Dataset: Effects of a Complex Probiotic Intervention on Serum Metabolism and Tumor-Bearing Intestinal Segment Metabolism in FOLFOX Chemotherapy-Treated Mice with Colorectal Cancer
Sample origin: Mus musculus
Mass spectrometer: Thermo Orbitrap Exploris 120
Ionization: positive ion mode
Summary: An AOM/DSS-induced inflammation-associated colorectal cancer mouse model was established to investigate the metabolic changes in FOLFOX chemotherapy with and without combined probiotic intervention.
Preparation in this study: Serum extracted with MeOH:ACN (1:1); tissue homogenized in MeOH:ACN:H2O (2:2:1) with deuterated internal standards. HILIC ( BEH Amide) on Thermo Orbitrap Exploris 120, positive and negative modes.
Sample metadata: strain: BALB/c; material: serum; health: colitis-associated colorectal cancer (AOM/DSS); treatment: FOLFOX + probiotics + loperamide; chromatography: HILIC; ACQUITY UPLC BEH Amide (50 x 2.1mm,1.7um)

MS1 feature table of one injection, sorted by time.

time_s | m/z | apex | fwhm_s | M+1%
183 | 610.695 | 8.6e4 | 4 | -
183 | 494.768 | 8.4e4 | 4 | -
183 | 503.334 | 7.9e4 | 6 | -
183 | 416.761 | 7.8e4 | 4 | -
183 | 156.042 | 7.1e5 | 6 | -
183 | 385.861 | 2.0e5 | 3 | -
183 | 140.047 | 1.6e5 | 4 | -
183 | 550.676 | 1.6e5 | 4 | -
183 | 296.927 | 1.4e5 | 6 | -
183 | 674.677 | 1.2e5 | 5 | -
183 | 276.832 | 1.2e5 | 6 | -
183 | 318.783 | 1.0e5 | 5 | -
183 | 312.902 | 9.7e4 | 6 | -
183 | 534.296 | 9.5e4 | 5 | -
183 | 636.719 | 9.2e4 | 4 | -
183 | 476.762 | 9.0e4 | 3 | -
183 | 98.926 | 8.6e4 | 5 | -
184 | 314.787 | 1.8e6 | 6 | -
184 | 370.754 | 7.7e5 | 6 | -
184 | 232.842 | 7.1e5 | 6 | -
184 | 316.785 | 6.5e5 | 6 | -
184 | 372.752 | 3.1e5 | 6 | -
184 | 414.744 | 2.5e5 | 6 | -
184 | 514.699 | 2.2e5 | 6 | -
184 | 234.840 | 2.2e5 | 6 | -
184 | 452.700 | 2.1e5 | 6 | -
184 | 360.995 | 1.9e5 | 2 | -
184 | 576.699 | 1.9e5 | 6 | -
184 | 176.009 | 1.5e5 | 6 | -
184 | 638.699 | 1.4e5 | 6 | -
184 | 376.788 | 1.4e5 | 5 | -
184 | 676.654 | 1.4e5 | 3 | 35
184 | 476.744 | 1.3e5 | 6 | -
184 | 416.742 | 1.2e5 | 6 | -
184 | 516.698 | 1.1e5 | 6 | -
184 | 454.698 | 1.1e5 | 3 | -
184 | 333.793 | 1.0e5 | 7 | -
184 | 614.654 | 9.7e4 | 2 | -
184 | 640.698 | 8.0e4 | 3 | -
185 | 102.091 | 1.4e6 | 8 | 6
185 | 160.901 | 8.3e5 | 9 | -
185 | 298.814 | 3.3e5 | 5 | -
185 | 323.039 | 3.1e5 | 3 | -
185 | 354.780 | 1.5e5 | 4 | -
185 | 415.739 | 1.5e5 | 7 | -
185 | 162.900 | 1.4e5 | 8 | -
185 | 184.133 | 1.2e5 | 2 | -
185 | 216.868 | 1.1e5 | 5 | -
185 | 277.105 | 9.7e4 | 8 | -
185 | 300.811 | 8.6e4 | 4 | -
185 | 334.864 | 7.8e4 | 3 | -
185 | 436.726 | 7.7e4 | 3 | -
185 | 417.737 | 7.7e4 | 4 | -
185 | 214.039 | 5.7e4 | 4 | -
185 | 418.212 | 5.6e4 | 3 | -
185 | 78.956 | 1.4e5 | 10 | -
185 | 158.129 | 5.7e4 | 9 | -
186 | 141.066 | 1.7e6 | 5 | 7
186 | 174.124 | 9.8e5 | 4 | 7
186 | 70.065 | 9.3e5 | 9 | 6
186 | 174.113 | 7.9e5 | 3 | -
186 | 227.043 | 7.5e5 | 2 | -
186 | 189.087 | 5.8e5 | 3 | -
186 | 373.133 | 5.0e5 | 3 | -
186 | 229.155 | 4.2e5 | 9 | 12
186 | 293.113 | 4.1e5 | 5 | 17
186 | 241.155 | 3.1e5 | 9 | 12
186 | 188.128 | 2.3e5 | 9 | -
186 | 98.071 | 2.2e5 | 9 | -
186 | 130.050 | 1.4e5 | 3 | -
186 | 119.118 | 1.3e5 | 9 | -
186 | 102.037 | 1.2e5 | 8 | -
186 | 123.055 | 1.1e5 | 2 | -
186 | 266.054 | 6.7e4 | 6 | -
186 | 73.084 | 5.8e4 | 7 | -
187 | 310.176 | 1.1e5 | 4 | -
187 | 95.060 | 1.0e5 | 8 | -
187 | 199.999 | 1.0e5 | 13 | -
187 | 116.986 | 7.9e4 | 12 | -
187 | 193.962 | 7.2e4 | 5 | -
187 | 200.997 | 6.5e4 | 12 | -
188 | 382.272 | 1.0e5 | 16 | -
188 | 168.077 | 9.3e4 | 9 | -
188 | 131.101 | 8.8e4 | 12 | -
188 | 213.123 | 8.4e4 | 6 | -
188 | 128.082 | 6.8e4 | 9 | -
188 | 139.098 | 6.4e4 | 8 | -
188 | 88.022 | 6.1e4 | 12 | -
188 | 148.097 | 5.8e4 | 11 | -
188 | 100.112 | 5.6e4 | 12 | -
188 | 133.032 | 5.5e4 | 10 | -
189 | 111.055 | 1.5e6 | 9 | 6
189 | 127.098 | 8.6e5 | 9 | 6
189 | 74.096 | 7.8e5 | 12 | 5
189 | 83.060 | 6.8e5 | 9 | 5
189 | 158.013 | 4.9e5 | 13 | -
189 | 97.076 | 2.9e5 | 12 | -
189 | 89.071 | 2.0e5 | 8 | -
189 | 110.071 | 1.7e5 | 6 | -
189 | 108.056 | 1.7e5 | 9 | -
189 | 99.092 | 1.5e5 | 12 | -
189 | 114.055 | 1.3e5 | 9 | -
189 | 75.055 | 1.2e5 | 11 | -
189 | 228.160 | 1.2e5 | 4 | -
189 | 116.082 | 1.2e5 | 11 | -
189 | 126.055 | 1.1e5 | 13 | -
189 | 190.098 | 9.8e4 | 9 | -
189 | 125.071 | 9.5e4 | 12 | -
189 | 180.102 | 9.3e4 | 5 | -
189 | 130.159 | 9.3e4 | 12 | -
189 | 142.086 | 9.1e4 | 9 | -
189 | 87.055 | 9.1e4 | 8 | -
189 | 85.076 | 9.0e4 | 9 | -
189 | 156.077 | 8.6e4 | 9 | -
189 | 152.071 | 8.2e4 | 9 | -
189 | 97.040 | 7.8e4 | 8 | -
189 | 167.049 | 7.3e4 | 12 | -
189 | 228.098 | 7.3e4 | 9 | -
189 | 100.039 | 6.6e4 | 6 | -
189 | 169.061 | 6.4e4 | 7 | -
189 | 125.107 | 6.3e4 | 9 | -
189 | 139.123 | 6.1e4 | 12 | -
189 | 158.973 | 5.6e4 | 11 | -
189 | 257.124 | 5.3e4 | 5 | -
189 | 162.113 | 1.0e6 | 3 | -
189 | 164.074 | 4.1e5 | 3 | 10
189 | 101.071 | 4.0e5 | 8 | -
189 | 131.118 | 2.9e5 | 4 | -
189 | 189.160 | 2.1e5 | 9 | -
189 | 202.119 | 1.4e5 | 8 | -
189 | 197.140 | 1.4e5 | 9 | -
189 | 106.086 | 1.1e5 | 9 | -
189 | 225.207 | 1.1e5 | 9 | -
189 | 89.035 | 1.1e5 | 9 | -
189 | 147.113 | 1.0e5 | 13 | -
189 | 140.118 | 1.0e5 | 8 | -
189 | 129.066 | 1.0e5 | 8 | -
189 | 145.108 | 1.0e5 | 9 | -
189 | 171.076 | 9.0e4 | 8 | -
189 | 99.055 | 8.3e4 | 12 | -
189 | 161.092 | 7.3e4 | 8 | -
189 | 215.139 | 6.8e4 | 10 | -
189 | 227.139 | 6.7e4 | 4 | -
189 | 228.196 | 6.3e4 | 10 | -
189 | 235.913 | 6.3e4 | 7 | -
189 | 169.170 | 6.0e4 | 12 | -
189 | 141.005 | 5.6e4 | 12 | -
190 | 133.061 | 1.4e6 | 3 | -
190 | 115.050 | 1.3e6 | 3 | -
190 | 90.055 | 5.4e5 | 3 | -
190 | 147.048 | 3.7e5 | 3 | -
190 | 274.274 | 3.4e5 | 12 | 17
190 | 245.150 | 2.8e5 | 3 | -
190 | 375.099 | 2.1e5 | 7 | 17
190 | 175.071 | 2.1e5 | 3 | -
190 | 85.029 | 1.6e5 | 2 | -
190 | 380.256 | 1.6e5 | 19 | -
190 | 155.044 | 1.1e5 | 6 | -
190 | 445.184 | 9.9e4 | 9 | 22
190 | 402.098 | 9.6e4 | 6 | -
190 | 758.569 | 9.4e4 | 9 | 51
190 | 216.134 | 9.1e4 | 8 | -
190 | 570.458 | 9.0e4 | 9 | 34
190 | 526.431 | 8.9e4 | 9 | 27
190 | 279.094 | 8.5e4 | 11 | -
190 | 203.150 | 7.8e4 | 9 | -
190 | 446.136 | 7.7e4 | 6 | -
190 | 213.028 | 7.4e4 | 2 | -
190 | 685.204 | 7.3e4 | 13 | -
190 | 540.447 | 7.0e4 | 8 | -
190 | 496.340 | 6.9e4 | 12 | -
190 | 304.061 | 6.7e4 | 7 | -
190 | 658.510 | 6.6e4 | 7 | -
190 | 233.915 | 6.4e4 | 7 | -
190 | 202.180 | 6.1e4 | 9 | -
190 | 158.165 | 6.1e4 | 9 | -
190 | 338.342 | 6.0e4 | 12 | -
190 | 686.202 | 6.0e4 | 8 | -
190 | 614.484 | 5.9e4 | 10 | 39
190 | 628.499 | 5.9e4 | 8 | -
190 | 611.185 | 5.6e4 | 13 | -
190 | 584.473 | 5.6e4 | 9 | -
190 | 786.601 | 5.4e4 | 10 | -
190 | 758.221 | 5.2e4 | 9 | 62
191 | 204.134 | 1.8e6 | 5 | 9
191 | 76.075 | 9.0e5 | 3 | -
191 | 294.038 | 2.3e5 | 2 | -
191 | 246.134 | 1.4e5 | 7 | -
191 | 173.071 | 1.3e5 | 8 | -
191 | 281.090 | 1.1e5 | 7 | -
191 | 179.118 | 9.5e4 | 8 | -
191 | 100.076 | 8.4e4 | 12 | -
191 | 290.269 | 6.7e4 | 9 | -
191 | 760.584 | 6.6e4 | 8 | 43
192 | 85.132 | 1.3e6 | 4 | -
192 | 256.082 | 1.3e6 | 3 | 11
192 | 104.071 | 9.1e5 | 5 | -
192 | 124.039 | 4.1e5 | 3 | -
192 | 127.050 | 3.9e5 | 4 | -
192 | 144.982 | 3.9e5 | 11 | -
192 | 175.119 | 1.8e5 | 9 | -
192 | 146.980 | 1.8e5 | 11 | -
192 | 153.088 | 1.3e5 | 9 | -
192 | 86.060 | 1.2e5 | 6 | -
192 | 213.087 | 1.1e5 | 8 | -
192 | 402.158 | 1.0e5 | 3 | -
192 | 147.076 | 9.5e4 | 6 | -
192 | 139.062 | 9.5e4 | 8 | -
192 | 157.097 | 9.1e4 | 4 | -
192 | 81.045 | 9.1e4 | 12 | -
192 | 122.081 | 8.4e4 | 9 | -
192 | 160.097 | 7.5e4 | 9 | -
192 | 154.061 | 6.5e4 | 9 | -
192 | 136.062 | 6.4e4 | 10 | -
192 | 137.107 | 5.9e4 | 9 | -
192 | 269.053 | 5.8e4 | 8 | -
193 | 190.107 | 1.5e6 | 3 | 9
193 | 271.140 | 2.5e5 | 3 | -
193 | 214.144 | 7.2e4 | 5 | -
193 | 193.154 | 6.1e4 | 3 | -
193 | 148.060 | 5.8e4 | 9 | -
193 | 77.079 | 1.9e6 | 3 | 6
193 | 114.032 | 3.3e5 | 3 | -
193 | 152.142 | 3.1e5 | 2 | -
193 | 124.024 | 1.0e5 | 12 | -
193 | 181.037 | 8.1e4 | 3 | -
193 | 179.024 | 7.9e4 | 3 | -
193 | 372.238 | 6.4e4 | 3 | -
193 | 184.045 | 5.5e4 | 11 | -
194 | 168.251 | 3.2e6 | 3 | -
194 | 167.244 | 3.8e5 | 3 | -
194 | 83.120 | 3.1e5 | 4 | -
194 | 158.188 | 2.5e5 | 3 | -
194 | 161.198 | 2.2e5 | 3 | -
194 | 123.088 | 1.7e5 | 3 | -
194 | 496.421 | 6.4e4 | 8 | -
194 | 217.118 | 6.1e4 | 5 | -
194 | 391.284 | 5.8e4 | 12 | -
194 | 280.162 | 5.5e4 | 12 | -
195 | 166.086 | 8.6e5 | 3 | -
195 | 196.097 | 4.0e5 | 3 | -
195 | 146.081 | 3.8e5 | 3 | -
195 | 188.081 | 8.1e4 | 9 | -
196 | 283.062 | 1.6e6 | 3 | -
196 | 117.066 | 4.6e5 | 2 | 12
196 | 185.998 | 1.5e5 | 3 | -
196 | 186.112 | 9.8e4 | 2 | -
196 | 185.093 | 7.2e4 | 2 | -
197 | 267.088 | 1.7e6 | 2 | -
197 | 98.058 | 1.6e6 | 2 | -
197 | 344.984 | 6.8e5 | 3 | -
198 | 227.991 | 1.8e6 | 9 | -
198 | 284.972 | 9.8e5 | 7 | -
198 | 135.003 | 8.3e5 | 7 | -
198 | 271.973 | 6.7e5 | 8 | -
198 | 448.978 | 6.6e5 | 6 | -
198 | 826.981 | 2.9e6 | 5 | -
198 | 516.986 | 2.7e6 | 7 | 22
198 | 540.973 | 2.5e6 | 6 | -
198 | 1166.473 | 1.5e6 | 4 | -
198 | 569.494 | 1.2e6 | 3 | -
198 | 418.988 | 1.0e6 | 5 | -
198 | 827.483 | 8.7e5 | 4 | -
198 | 146.019 | 5.8e5 | 7 | -
198 | 301.141 | 5.2e5 | 3 | -
199 | 1113.491 | 3.2e6 | 4 | -
199 | 1153.991 | 3.2e6 | 4 | 38
199 | 1142.514 | 2.8e6 | 3 | -
199 | 111.892 | 1.9e6 | 3 | -
199 | 75.558 | 1.7e6 | 4 | -
199 | 76.777 | 1.6e6 | 4 | -
199 | 582.995 | 1.4e6 | 5 | -
199 | 81.333 | 1.4e6 | 4 | -
199 | 543.982 | 1.2e6 | 3 | -
199 | 500.991 | 1.1e6 | 5 | -
199 | 93.781 | 1.1e6 | 3 | -
199 | 80.002 | 1.0e6 | 3 | -
199 | 90.445 | 1.0e6 | 3 | -
199 | 747.001 | 9.2e5 | 4 | -
199 | 95.000 | 8.8e5 | 3 | -
199 | 76.833 | 5.8e5 | 3 | -
199 | 72.277 | 5.7e5 | 3 | -
199 | 530.981 | 5.7e5 | 3 | -
200 | 1072.491 | 3.1e6 | 4 | -
200 | 87.220 | 3.1e6 | 5 | -
200 | 1130.533 | 3.0e6 | 3 | -
200 | 1171.535 | 2.1e6 | 3 | 170
200 | 1154.495 | 2.0e6 | 4 | -
200 | 96.332 | 2.0e6 | 5 | -
200 | 1183.517 | 1.9e6 | 3 | -
200 | 72.222 | 1.7e6 | 4 | -
200 | 1195.495 | 1.5e6 | 3 | -
200 | 84.669 | 1.4e6 | 3 | -
200 | 254.983 | 1.4e6 | 6 | -
200 | 105.443 | 1.4e6 | 4 | -
200 | 584.983 | 1.2e6 | 4 | -
200 | 664.998 | 1.2e6 | 4 | -
200 | 85.889 | 1.2e6 | 3 | -
200 | 597.512 | 1.1e6 | 3 | -
200 | 625.984 | 1.0e6 | 3 | -
200 | 554.999 | 9.3e5 | 6 | -
200 | 121.004 | 8.8e5 | 3 | -
200 | 707.988 | 8.8e5 | 3 | -
200 | 299.009 | 8.3e5 | 7 | -
200 | 486.488 | 8.1e5 | 5 | -
200 | 911.006 | 7.9e5 | 3 | -
200 | 104.998 | 7.6e5 | 7 | -
200 | 228.022 | 7.3e5 | 5 | -
200 | 1140.659 | 5.4e5 | 3 | -
200 | 87.332 | 4.6e5 | 3 | -
200 | 622.978 | 2.3e6 | 6 | -
200 | 1165.973 | 1.8e6 | 5 | 51
200 | 73.553 | 7.9e5 | 5 | -
200 | 82.664 | 7.4e5 | 4 | -
201 | 920.465 | 3.0e6 | 5 | -
201 | 1095.949 | 2.4e6 | 5 | -
201 | 961.465 | 2.3e6 | 5 | 27
201 | 104.989 | 2.2e6 | 3 | -
201 | 1084.472 | 2.1e6 | 5 | -
201 | 973.447 | 2.0e6 | 4 | 78
201 | 1125.473 | 1.8e6 | 4 | -
201 | 1055.450 | 1.3e6 | 3 | 89
201 | 906.974 | 9.4e5 | 6 | -
201 | 951.967 | 8.8e5 | 6 | -
202 | 633.454 | 3.2e6 | 5 | -
202 | 704.950 | 3.2e6 | 5 | 26
202 | 984.926 | 3.2e6 | 3 | -
202 | 551.451 | 2.8e6 | 4 | -
202 | 144.985 | 2.8e6 | 9 | -
202 | 498.469 | 2.7e6 | 7 | 53
202 | 742.967 | 2.7e6 | 7 | -
202 | 809.441 | 2.6e6 | 3 | 136
202 | 1025.927 | 2.6e6 | 3 | -
202 | 592.452 | 2.4e6 | 5 | -
202 | 645.434 | 2.4e6 | 3 | 118
202 | 727.437 | 2.4e6 | 3 | 125
202 | 768.439 | 2.3e6 | 4 | -
202 | 1078.909 | 2.2e6 | 3 | -
202 | 891.444 | 2.2e6 | 3 | 132
202 | 686.436 | 2.1e6 | 3 | -
202 | 1066.928 | 2.0e6 | 3 | -
202 | 1014.449 | 1.9e6 | 3 | -
202 | 1160.913 | 1.8e6 | 3 | -
202 | 1107.931 | 1.8e6 | 3 | -
202 | 932.445 | 1.6e6 | 4 | 62
202 | 944.426 | 1.3e6 | 3 | -
202 | 824.971 | 1.1e6 | 7 | -
202 | 1148.929 | 1.1e6 | 3 | -
202 | 1096.452 | 1.1e6 | 5 | -
202 | 80.771 | 9.1e5 | 7 | -
202 | 89.883 | 7.6e5 | 6 | -
202 | 344.984 | 5.9e5 | 7 | -
202 | 728.913 | 3.0e6 | 4 | 19
202 | 810.915 | 2.9e6 | 4 | -
202 | 996.906 | 2.7e6 | 3 | -
202 | 540.948 | 2.7e6 | 4 | -
202 | 873.901 | 2.3e6 | 3 | 32
202 | 684.925 | 2.2e6 | 4 | -
202 | 510.449 | 2.2e6 | 4 | -
202 | 955.905 | 1.9e6 | 3 | -
202 | 885.882 | 1.9e6 | 3 | -
202 | 821.421 | 1.8e6 | 3 | -
202 | 739.418 | 1.8e6 | 3 | -
202 | 698.416 | 1.6e6 | 2 | -
202 | 974.924 | 1.6e6 | 4 | -
202 | 458.945 | 1.6e6 | 5 | -
202 | 766.928 | 1.6e6 | 3 | -
202 | 780.420 | 1.5e6 | 3 | -
202 | 844.881 | 1.5e6 | 3 | -
202 | 926.884 | 1.5e6 | 3 | -
202 | 563.431 | 1.5e6 | 3 | -
202 | 967.886 | 1.4e6 | 3 | -
202 | 1008.887 | 1.4e6 | 3 | -
202 | 604.433 | 1.4e6 | 3 | -
202 | 657.415 | 1.3e6 | 3 | -
202 | 481.429 | 1.1e6 | 3 | -
202 | 952.940 | 1.1e6 | 4 | -
202 | 522.430 | 1.1e6 | 3 | -
202 | 892.920 | 1.1e6 | 3 | -
202 | 788.934 | 1.1e6 | 3 | -
202 | 71.660 | 1.0e6 | 5 | -
202 | 706.931 | 1.0e6 | 3 | -
202 | 870.938 | 9.2e5 | 3 | -
202 | 874.403 | 9.2e5 | 3 | 79
202 | 1038.410 | 8.8e5 | 3 | -
202 | 518.966 | 7.3e5 | 8 | -
202 | 575.412 | 7.0e5 | 3 | -
202 | 976.903 | 7.0e5 | 3 | -
202 | 228.992 | 4.2e5 | 4 | -
203 | 533.909 | 3.1e6 | 3 | -
203 | 709.895 | 2.8e6 | 3 | -
203 | 627.892 | 2.4e6 | 3 | 19
203 | 646.912 | 2.4e6 | 5 | -
203 | 545.889 | 2.2e6 | 3 | -
203 | 692.855 | 2.2e6 | 3 | -
203 | 598.872 | 2.0e6 | 3 | -
203 | 639.873 | 1.9e6 | 3 | -
203 | 721.876 | 1.8e6 | 3 | -
203 | 680.875 | 1.7e6 | 3 | -
203 | 856.861 | 1.7e6 | 3 | -
